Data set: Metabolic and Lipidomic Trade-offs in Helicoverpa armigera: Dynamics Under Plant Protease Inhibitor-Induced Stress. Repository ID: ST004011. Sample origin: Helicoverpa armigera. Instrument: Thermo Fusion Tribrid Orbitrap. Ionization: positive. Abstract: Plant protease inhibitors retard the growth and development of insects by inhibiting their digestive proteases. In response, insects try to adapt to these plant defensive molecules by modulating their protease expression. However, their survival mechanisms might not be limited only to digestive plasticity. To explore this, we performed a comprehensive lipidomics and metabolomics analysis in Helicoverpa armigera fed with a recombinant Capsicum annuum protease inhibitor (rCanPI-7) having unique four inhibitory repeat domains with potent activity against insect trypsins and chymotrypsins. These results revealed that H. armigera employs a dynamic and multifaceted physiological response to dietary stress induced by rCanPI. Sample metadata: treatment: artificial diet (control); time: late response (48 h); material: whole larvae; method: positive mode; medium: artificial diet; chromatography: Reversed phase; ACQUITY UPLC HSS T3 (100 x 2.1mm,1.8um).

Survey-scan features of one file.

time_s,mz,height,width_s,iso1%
211,444.368,2.7e5,13,25
211,1166.780,1.2e5,22,76
211,870.620,9.6e4,7,-
211,872.998,7.9e4,22,-
213,890.622,1.1e5,18,-
213,455.286,9.7e4,22,-
213,415.425,9.5e4,52,-
213,310.310,6.5e4,18,-
213,367.404,3.8e4,9,-
213,398.233,3.7e4,11,-
215,954.653,3.9e5,13,63
215,522.313,2.5e5,25,-
215,829.474,1.2e5,25,-
215,512.414,1.1e5,25,-
215,1003.574,9.6e4,27,-
215,742.283,7.4e4,22,-
215,482.325,6.9e4,13,-
215,643.497,6.8e4,11,-
215,286.274,6.2e4,14,-
215,347.198,3.7e4,29,-
217,467.279,1.8e5,14,35
217,964.592,1.5e5,11,76
217,556.442,1.3e5,20,-
217,449.278,1.1e5,14,-
217,677.461,1.0e5,22,-
217,302.305,9.0e4,74,-
217,1025.556,7.5e4,22,-
218,337.201,5.0e5,16,29
218,462.298,4.0e5,16,26
218,1047.153,3.7e5,14,141
218,1044.594,1.4e5,13,-
218,1069.721,1.1e5,13,-
218,563.312,1.1e5,20,-
218,991.554,9.2e4,9,78
218,562.318,8.4e4,22,-
218,1007.528,7.7e4,11,-
218,1037.623,7.3e4,11,-
218,423.275,6.1e4,25,-
218,599.381,5.5e4,20,-
218,275.277,4.1e4,39,-
220,400.378,4.7e5,20,-
220,277.216,4.6e5,25,31
220,368.352,2.9e5,16,23
220,351.180,2.1e5,16,-
220,456.405,1.5e5,13,-
220,602.297,1.3e5,23,-
220,468.389,1.2e5,27,-
220,566.394,1.1e5,18,-
220,518.266,9.0e4,16,-
220,614.330,7.9e4,18,-
220,1091.701,7.8e4,13,-
220,489.816,6.7e4,16,-
220,271.205,6.2e4,18,-
220,654.230,5.7e4,14,-
222,523.348,6.9e5,11,-
222,570.353,5.1e5,14,33
222,524.271,4.4e5,39,23
222,354.336,3.2e5,29,35
222,640.395,2.0e5,21,51
222,786.478,9.9e4,11,-
222,629.314,7.9e4,16,-
222,522.444,6.5e4,9,-
222,251.047,5.4e4,11,-
222,333.169,4.2e4,13,-
222,502.282,3.7e4,14,-
224,680.312,1.9e5,30,36
224,330.300,1.7e5,14,26
224,516.333,1.3e5,20,50
224,285.242,4.5e4,23,-
224,1054.636,4.3e4,11,-
224,674.295,4.3e4,23,-
226,592.260,1.6e5,41,-
226,401.381,1.2e5,20,-
226,748.300,1.1e5,36,-
226,355.368,6.7e4,12,-
226,649.465,6.5e4,14,-
226,526.247,5.3e4,12,-
226,644.510,5.1e4,18,-
226,539.371,4.8e4,11,-
226,385.154,4.2e4,12,-
227,529.327,4.0e5,27,29
227,331.224,2.2e5,32,28
227,830.554,9.9e4,12,53
227,424.363,9.9e4,25,-
227,311.294,9.1e4,20,-
227,645.434,7.2e4,23,-
227,506.420,6.2e4,12,-
227,522.419,5.5e4,11,-
227,583.324,5.4e4,23,-
227,603.299,3.9e4,11,-
229,842.588,5.7e5,11,50
229,346.271,3.3e5,16,21
229,532.337,2.6e5,14,47
229,695.413,1.3e5,12,48
229,690.457,1.3e5,12,56
229,864.570,1.1e5,9,45
231,363.310,5.2e4,16,-
231,326.305,4.0e4,21,-
233,432.404,7.2e4,12,-
233,440.373,5.2e4,12,-
233,480.289,5.2e4,11,-
234,660.247,8.8e4,34,24
234,343.222,6.7e4,18,-
234,380.337,4.5e4,29,-
234,411.209,4.3e4,16,-
236,270.242,4.1e4,14,-
238,372.347,1.0e5,41,-
238,373.379,9.1e4,45,-
238,531.334,6.2e4,70,-
238,370.404,5.1e4,16,-
238,816.287,3.7e4,23,-
240,557.309,3.7e4,11,-
241,541.335,2.5e5,15,38
241,536.379,1.7e5,13,27
241,275.258,1.1e5,16,-
241,368.388,9.7e4,16,31
241,501.342,4.3e4,11,33
243,526.410,6.1e5,15,32
243,414.358,3.5e5,18,26
243,554.405,8.2e4,15,45
243,357.300,7.6e4,16,22
245,376.318,3.3e5,18,20
245,336.326,2.5e5,18,20
245,559.361,5.5e4,15,35
245,392.292,5.2e4,15,-
245,398.374,4.4e4,15,-
245,343.188,3.8e4,13,-
247,439.389,1.5e5,16,34
247,472.274,5.1e4,13,26
249,429.441,7.4e4,15,35
251,576.332,4.1e5,16,33
251,570.458,2.0e5,190,-
251,575.312,1.1e5,13,31
251,397.201,1.1e5,16,28
251,411.180,7.4e4,15,21
251,553.256,6.2e4,13,27
251,307.117,4.1e4,16,-
251,569.230,4.0e4,15,46
251,555.855,3.8e4,101,-
253,536.370,2.0e5,16,30
253,392.313,4.6e4,22,-
253,335.255,3.9e4,18,-
254,578.478,7.1e4,14,36
254,468.309,6.7e4,18,-
254,561.333,5.4e4,16,25
254,446.420,4.5e4,16,-
256,526.431,2.1e5,25,27
256,396.358,3.8e4,23,-
258,374.303,3.2e5,16,26
260,352.321,5.7e5,14,26
260,532.355,2.0e5,20,33
260,509.279,1.3e5,20,30
260,337.273,9.6e4,23,16
260,424.376,6.2e4,11,-
260,649.465,3.7e4,13,-
262,393.240,3.2e5,25,26
262,482.405,2.3e5,20,25
262,367.368,2.3e5,20,31
262,464.313,1.8e5,18,30
262,263.237,1.4e5,27,20
262,355.284,1.3e5,30,23
262,507.224,1.2e5,11,21
262,439.236,1.1e5,14,28
262,287.221,1.1e5,112,-
262,295.263,7.1e4,32,-
262,731.544,6.6e4,14,-
262,278.893,5.9e4,36,-
262,381.298,4.2e4,13,-
262,321.279,4.1e4,14,-
262,575.211,3.7e4,13,-
263,380.350,3.1e5,12,28
263,358.381,2.4e5,16,21
263,732.547,7.7e4,85,33
263,358.392,4.5e4,12,-
263,533.290,4.2e4,11,44
263,303.268,3.7e4,12,-
265,359.357,7.5e4,14,-
267,358.357,2.9e5,14,35
267,408.293,1.9e5,14,25
267,438.379,1.8e5,18,20
267,466.329,1.3e5,16,26
267,344.316,1.2e5,18,17
267,366.297,1.1e5,12,22
267,437.341,6.5e4,12,-
267,495.344,6.1e4,11,-
267,455.352,5.0e4,12,-
267,298.274,4.2e4,20,-
267,560.872,3.9e4,70,-
267,490.389,3.7e4,12,-
269,498.415,1.4e5,14,30
269,623.349,1.3e5,21,39
269,415.293,7.9e4,18,-
269,414.394,7.7e4,16,35
269,393.311,5.8e4,21,-
269,555.272,5.1e4,27,-
272,309.203,5.6e4,72,-
274,394.353,9.3e4,16,19
274,377.326,4.8e4,20,-
276,746.484,2.2e5,14,43
276,358.384,1.1e5,23,-
